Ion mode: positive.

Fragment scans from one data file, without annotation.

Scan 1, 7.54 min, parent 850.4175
- (454.2501, 2)
- (453.2469, 29)
- (452.2439, 100)
- (384.1893, 2)
- (383.1862, 8)

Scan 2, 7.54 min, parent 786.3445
- (688.2421, 31)
- (687.2462, 45)
- (686.2434, 100)
- (470.0747, 2)
- (469.0805, 3)
- (468.0771, 11)
- (219.1739, 2)

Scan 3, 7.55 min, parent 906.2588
- (489.0542, 3)
- (431.0859, 10)
- (430.0883, 26)
- (429.0878, 80)
- (418.9943, 4)
- (416.0366, 3)
- (415.0358, 10)
- (373.0799, 6)
- (361.0258, 5)
- (360.0282, 13)
- (359.0277, 56)
- (357.0626, 9)
- (356.0699, 25)
- (355.0692, 100)
- (342.0181, 3)
- (341.0175, 12)
- (300.0619, 7)
- (299.0612, 40)
- (295.1027, 9)
- (285.0164, 6)
- (281.0509, 10)
- (240.0953, 5)
- (239.0946, 36)
- (227.0306, 4)
- (225.0426, 16)
- (221.0841, 22)
- (167.0552, 8)
- (149.0445, 9)

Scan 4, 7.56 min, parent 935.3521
- (732.4170, 10)
- (731.4140, 22)
- (694.3657, 5)
- (693.3620, 12)
- (676.3552, 13)
- (675.3511, 32)
- (640.4280, 5)
- (639.4243, 12)
- (638.3029, 13)
- (637.2995, 33)
- (620.2926, 14)
- (619.2889, 37)
- (584.3651, 6)
- (583.3618, 15)
- (582.2402, 23)
- (581.2370, 65)
- (564.2301, 14)
- (563.2265, 44)
- (529.3054, 4)
- (528.3029, 30)
- (527.2994, 100)
- (472.2404, 20)
- (471.2368, 75)
- (416.1778, 16)
- (415.1743, 73)
- (307.0805, 7)
- (219.1737, 4)
- (181.1006, 12)

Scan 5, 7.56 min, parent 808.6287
- (548.3565, 6)
- (503.3353, 5)
- (475.3402, 2)
- (437.2351, 3)
- (436.2318, 15)
- (429.3347, 2)
- (418.2213, 3)
- (391.2105, 4)
- (373.2001, 4)
- (345.2052, 3)
- (326.0943, 2)
- (325.1007, 17)
- (324.1070, 15)
- (308.0932, 6)
- (307.0901, 47)
- (306.0964, 100)
- (289.0796, 6)
- (288.0860, 12)
- (279.0951, 9)
- (278.1016, 6)
- (263.1000, 14)
- (262.1067, 12)
- (261.0700, 7)
- (260.0911, 8)
- (235.1028, 6)
- (225.1841, 3)
- (217.0855, 3)
- (207.1737, 3)

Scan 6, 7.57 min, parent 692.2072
- (675.3508, 14)
- (630.1408, 8)
- (629.1382, 24)
- (620.2908, 3)
- (619.2885, 16)
- (564.2301, 4)
- (563.2262, 26)
- (527.2993, 14)
- (472.2404, 11)
- (471.2368, 69)
- (418.1721, 7)
- (417.1689, 23)
- (416.1777, 12)
- (415.1742, 100)
- (401.1739, 5)
- (387.1581, 5)
- (306.0967, 3)
- (304.1043, 7)
- (303.1009, 31)
- (280.2632, 3)
- (267.1220, 4)
- (183.1374, 17)
- (163.1112, 4)
- (149.0593, 4)
- (133.0855, 4)
- (107.0488, 3)
- (89.0595, 4)
- (83.0489, 4)

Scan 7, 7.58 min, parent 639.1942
- (621.3096, 1)
- (465.1512, 10)
- (464.1566, 26)
- (463.1538, 100)
- (321.0966, 2)
- (320.0960, 7)
- (319.0930, 39)
- (179.0474, 2)
- (178.0512, 5)
- (177.0479, 66)
- (115.0575, 2)

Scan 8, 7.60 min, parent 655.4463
- (551.5020, 1)
- (411.3460, 1)
- (383.3149, 4)
- (355.2835, 2)
- (330.2326, 2)
- (329.2297, 23)
- (328.2263, 100)
- (311.2194, 2)
- (310.2159, 8)
- (239.0011, 1)
- (237.0041, 4)
- (235.0071, 1)

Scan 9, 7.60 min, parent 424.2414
- (384.1441, 2)
- (383.1408, 7)
- (365.1935, 1)
- (353.1683, 2)
- (328.0815, 1)
- (327.0781, 6)
- (274.1590, 1)
- (253.0792, 5)
- (239.1452, 7)
- (185.1727, 11)
- (184.1693, 100)
- (170.1537, 1)
- (142.0648, 2)
- (133.0895, 4)
- (119.0842, 2)
- (91.0540, 2)
- (89.0595, 3)
- (85.0751, 2)
- (84.0827, 36)

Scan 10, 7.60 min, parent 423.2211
- (421.2090, 2)
- (404.2070, 2)
- (391.2022, 1)
- (390.1996, 11)
- (389.1963, 38)
- (383.1399, 4)
- (367.0998, 2)
- (327.0773, 3)
- (301.1252, 4)
- (252.1319, 11)
- (251.1286, 63)
- (246.0661, 4)
- (245.0627, 27)
- (239.1485, 4)
- (229.0855, 8)
- (197.0826, 2)
- (196.0868, 8)
- (195.0834, 68)
- (193.0679, 2)
- (181.0491, 2)
- (172.0965, 1)
- (153.0455, 3)
- (139.0210, 18)
- (133.0860, 2)
- (106.0367, 7)
- (105.0333, 100)
- (91.0541, 6)
- (89.0596, 2)

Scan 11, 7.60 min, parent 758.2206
- (673.3171, 4)
- (505.1051, 4)
- (504.1073, 9)
- (503.1065, 21)
- (431.0862, 4)
- (430.0884, 12)
- (429.0878, 34)
- (417.0340, 4)
- (416.0362, 11)
- (415.0357, 32)
- (360.0282, 10)
- (359.0276, 38)
- (356.0697, 9)
- (355.0691, 34)
- (344.9757, 4)
- (341.0171, 13)
- (301.0587, 6)
- (300.0615, 20)
- (299.0610, 100)
- (295.1025, 5)
- (283.0388, 5)
- (282.0511, 8)
- (281.0506, 40)
- (239.0944, 17)
- (225.0423, 10)
- (221.0838, 20)
- (167.0550, 9)
- (149.0444, 19)

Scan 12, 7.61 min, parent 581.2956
- (416.1787, 1)
- (415.1752, 5)
- (365.1267, 3)
- (364.1313, 20)
- (363.1285, 100)
- (347.1050, 5)
- (346.1021, 25)
- (322.1191, 1)
- (321.1257, 7)
- (320.1227, 43)
- (263.0286, 1)
- (220.1776, 10)
- (219.1742, 69)
- (127.0865, 5)
- (101.1073, 5)
- (84.0808, 2)

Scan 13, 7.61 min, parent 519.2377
- (353.0554, 3)
- (352.0530, 21)
- (351.0498, 100)
- (159.0652, 1)

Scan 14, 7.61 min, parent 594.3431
- (552.3306, 3)
- (499.2960, 5)
- (498.2930, 34)
- (497.2897, 100)
- (496.2684, 3)
- (355.0685, 2)
- (351.1795, 4)
- (319.1897, 1)
- (310.3195, 1)
- (307.1894, 2)
- (253.0701, 4)
- (241.0702, 4)
- (240.0577, 2)
- (239.0613, 13)
- (235.0592, 2)
- (225.0752, 2)
- (222.0476, 2)
- (221.0439, 20)
- (209.2087, 6)
- (209.0804, 3)
- (208.2055, 41)
- (207.0646, 2)
- (197.0803, 3)
- (195.0648, 2)
- (181.0490, 5)
- (169.0492, 2)
- (163.0750, 2)
- (149.0594, 3)

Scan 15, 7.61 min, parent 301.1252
- (299.1097, 2)
- (286.1015, 2)
- (283.1148, 4)
- (273.1301, 7)
- (247.0647, 3)
- (246.0660, 17)
- (245.0658, 100)
- (243.0524, 6)
- (231.0429, 2)
- (230.0391, 17)
- (227.0519, 6)
- (217.0678, 5)
- (212.0823, 3)
- (194.0753, 3)
- (193.0678, 4)
- (179.0521, 5)
- (165.0365, 4)
- (163.1112, 8)
- (163.0207, 5)
- (162.1035, 6)
- (161.0957, 8)
- (140.0242, 2)
- (139.0208, 37)
- (137.0957, 2)
- (133.1008, 2)
- (123.1164, 2)
- (109.1009, 4)
- (95.0476, 3)

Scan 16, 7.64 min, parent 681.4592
- (626.4003, 1)
- (625.3960, 2)
- (464.2907, 5)
- (463.2870, 38)
- (462.2844, 100)

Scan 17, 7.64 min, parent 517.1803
- (501.1872, 4)
- (500.1734, 4)
- (499.1731, 11)
- (474.1180, 4)
- (356.2849, 4)
- (355.2827, 14)
- (330.2162, 11)
- (329.2129, 7)
- (327.2515, 10)
- (299.0605, 4)
- (261.0746, 3)
- (259.1050, 8)
- (258.1113, 12)
- (257.0870, 5)
- (256.0954, 7)
- (241.0850, 4)
- (213.0902, 4)
- (161.0259, 6)
- (145.0152, 22)
- (144.0188, 30)
- (143.0154, 100)
- (117.0164, 11)
- (116.0228, 13)
- (115.0207, 56)
- (105.0343, 5)
- (95.0851, 3)
- (91.0010, 4)
- (89.0051, 20)

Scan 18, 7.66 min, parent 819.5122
- (721.4612, 9)
- (720.4628, 25)
- (719.4597, 54)
- (621.4079, 13)
- (620.4103, 40)
- (619.4069, 100)
- (445.3246, 1)
- (440.2760, 1)
- (424.2531, 1)
- (423.2499, 5)
- (311.2151, 1)
- (309.1994, 1)
- (135.1170, 5)

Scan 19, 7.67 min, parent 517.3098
- (446.2210, 7)
- (445.2234, 30)
- (444.2200, 100)
- (381.3004, 1)
- (366.2382, 1)
- (365.2347, 5)
- (348.2324, 3)
- (295.1646, 2)
- (294.1567, 8)
- (265.1224, 4)
- (159.0653, 3)

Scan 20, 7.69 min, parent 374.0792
- (372.2902, 4)
- (359.0556, 3)
- (355.0688, 3)
- (335.1475, 3)
- (329.1929, 3)
- (328.1898, 17)
- (255.2314, 4)
- (255.1486, 7)
- (249.1571, 3)
- (240.2318, 3)
- (216.9903, 13)
- (216.1776, 9)
- (215.0694, 3)
- (209.0625, 8)
- (197.0794, 3)
- (196.0871, 10)
- (195.0834, 100)
- (193.0676, 3)
- (179.1062, 14)
- (178.0984, 3)
- (177.0874, 16)
- (167.0460, 2)
- (161.0957, 2)
- (153.0364, 6)
- (149.0959, 5)
- (139.0209, 10)
- (125.0150, 21)
- (95.0853, 3)

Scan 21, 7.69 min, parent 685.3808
- (644.2939, 4)
- (643.2907, 9)
- (639.3098, 4)
- (431.0859, 6)
- (430.0884, 9)
- (429.0877, 19)
- (411.3459, 5)
- (361.0257, 3)
- (360.0281, 5)
- (359.0276, 15)
- (356.0697, 4)
- (355.0691, 13)
- (351.1744, 6)
- (350.1716, 32)
- (337.2196, 20)
- (336.2162, 100)
- (254.1462, 6)
- (253.1428, 42)
- (239.0944, 5)
- (225.0424, 3)
- (221.0838, 4)
- (207.1374, 4)
- (198.0864, 6)
- (197.0803, 61)
- (169.0836, 3)
- (157.0756, 3)
- (85.0817, 5)
- (84.0806, 86)

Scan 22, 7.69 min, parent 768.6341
- (594.4423, 4)
- (593.4387, 12)
- (495.3299, 6)
- (482.3178, 5)
- (481.3144, 15)
- (464.3073, 4)
- (463.3040, 13)
- (399.3441, 7)
- (398.3405, 28)
- (383.2054, 9)
- (378.1358, 5)
- (369.1896, 12)
- (365.1947, 8)
- (351.1792, 19)
- (257.0648, 6)
- (254.0679, 14)
- (253.0700, 100)
- (241.0646, 18)
- (240.0578, 5)
- (239.0544, 47)
- (235.0595, 15)
- (221.0390, 15)
- (209.0803, 27)
- (207.0647, 5)
- (195.0721, 4)
- (191.0697, 7)
- (181.0491, 33)
- (163.0750, 7)

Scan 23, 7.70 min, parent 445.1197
- (431.0861, 2)
- (430.0883, 4)
- (429.0878, 9)
- (420.9923, 2)
- (402.9823, 1)
- (382.0436, 1)
- (361.0255, 15)
- (360.0283, 30)
- (359.0278, 100)
- (343.9968, 1)
- (343.0040, 8)
- (342.0175, 9)
- (341.0172, 30)
- (324.9862, 3)
- (227.0316, 2)
- (225.0498, 5)
- (223.0681, 4)
- (177.0214, 2)
- (174.9377, 1)
- (167.0552, 10)
- (151.0444, 1)
- (150.0443, 1)
- (149.0446, 23)
- (114.0732, 1)
- (105.0003, 2)
- (91.0573, 12)
- (85.1012, 1)
- (82.9892, 1)

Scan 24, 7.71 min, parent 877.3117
- (699.2156, 2)
- (698.2205, 2)
- (697.2171, 5)
- (603.5339, 1)
- (577.5183, 2)
- (432.1519, 2)
- (431.1575, 4)
- (430.1542, 17)
- (428.1386, 2)
- (403.1262, 1)
- (402.1230, 6)
- (250.0544, 1)
- (182.1044, 10)
- (181.1010, 100)
- (179.0854, 1)
- (166.0796, 6)
- (165.0698, 2)
- (103.0542, 2)

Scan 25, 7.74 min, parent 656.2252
- (640.3134, 5)
- (639.3104, 29)
- (638.3074, 100)
- (637.3049, 1)
- (607.1728, 1)
- (584.2507, 2)
- (583.2481, 16)
- (582.2451, 66)
- (581.2419, 10)
- (527.1855, 1)
- (526.1829, 5)
- (525.1794, 2)
- (385.1165, 2)
- (383.3152, 3)
- (355.0695, 1)
- (312.0988, 2)
- (311.0977, 8)
- (239.0762, 5)
- (238.0796, 15)
- (237.0790, 100)
- (181.0708, 3)
- (163.0603, 6)

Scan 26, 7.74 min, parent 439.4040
- (437.7039, 4)
- (436.7073, 1)
- (419.9948, 5)
- (418.9946, 44)
- (401.9843, 2)
- (400.9842, 8)
- (385.1465, 12)
- (384.1435, 69)
- (383.1401, 100)
- (382.3462, 2)
- (341.3239, 1)
- (340.3205, 3)
- (329.0832, 4)
- (328.0810, 28)
- (327.0776, 47)
- (279.1317, 8)
- (278.1284, 50)
- (224.0815, 1)
- (211.0810, 2)
- (193.0709, 2)
- (129.0544, 1)
- (123.1165, 2)
- (111.0438, 3)
- (109.1010, 2)
- (95.0853, 2)
- (92.0574, 2)
- (91.0540, 8)
- (83.0854, 1)

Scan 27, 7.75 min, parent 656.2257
- (640.3132, 2)
- (639.3111, 9)
- (638.3077, 34)
- (607.1726, 1)
- (583.2476, 5)
- (582.2448, 22)
- (581.2419, 3)
- (526.1828, 2)
- (385.1166, 2)
- (383.3152, 2)
- (355.0696, 1)
- (312.0984, 2)
- (311.0976, 8)
- (299.0613, 1)
- (239.0761, 5)
- (238.0796, 15)
- (237.0789, 100)
- (181.0708, 3)
- (163.0603, 6)

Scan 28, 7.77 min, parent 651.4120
- (350.1715, 3)
- (304.2534, 2)
- (303.2503, 22)
- (302.2469, 100)
- (220.1773, 5)
- (219.1739, 32)
- (85.0809, 1)
- (84.0807, 22)

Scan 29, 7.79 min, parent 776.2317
- (503.1067, 4)
- (445.1193, 7)
- (431.0860, 4)
- (430.0884, 11)
- (429.0880, 28)
- (415.0356, 6)
- (373.0999, 3)
- (372.1013, 9)
- (371.1006, 33)
- (368.8708, 3)
- (360.0285, 7)
- (359.0279, 29)
- (357.0673, 9)
- (356.0699, 28)
- (355.0693, 100)
- (342.0179, 3)
- (341.0172, 9)
- (300.0620, 7)
- (299.0613, 31)
- (297.0820, 9)
- (285.0094, 7)
- (281.0508, 11)
- (223.0633, 20)
- (190.9116, 5)
- (174.9377, 5)
- (167.0551, 3)
- (149.0446, 8)
- (96.9234, 12)

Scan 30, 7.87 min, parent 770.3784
- (729.8450, 1)
- (729.3430, 2)
- (728.8412, 2)
- (709.8338, 1)
- (705.8451, 1)
- (705.3434, 2)
- (704.8418, 2)
- (644.2973, 1)
- (615.2948, 1)
- (324.1788, 6)
- (323.1754, 28)
- (292.1528, 1)
- (291.1492, 7)
- (263.1544, 2)
- (241.1054, 2)
- (240.1020, 12)
- (214.0864, 3)
- (123.0971, 9)
- (122.0965, 100)
- (107.0731, 1)
- (93.0624, 1)
- (84.0809, 4)

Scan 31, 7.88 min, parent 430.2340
- (311.2939, 2)
- (199.9903, 2)
- (159.9690, 2)
- (158.9637, 100)

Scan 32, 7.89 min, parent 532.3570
- (528.7615, 2)
- (511.8344, 5)
- (511.3331, 7)
- (510.3650, 2)
- (509.3645, 2)
- (508.3651, 5)
- (484.3269, 3)
- (440.3091, 3)
- (439.3066, 13)
- (401.2791, 3)
- (400.2783, 24)
- (399.2750, 100)
- (345.2093, 5)
- (333.7241, 3)
- (333.2226, 10)
- (267.1699, 5)
- (174.9374, 4)
- (140.0703, 2)
- (126.1274, 3)
- (126.0911, 3)
- (124.1118, 7)
- (123.9394, 15)
- (123.0108, 2)
- (111.1166, 2)
- (104.9986, 16)
- (99.0438, 4)
- (97.1010, 3)
- (89.0595, 2)
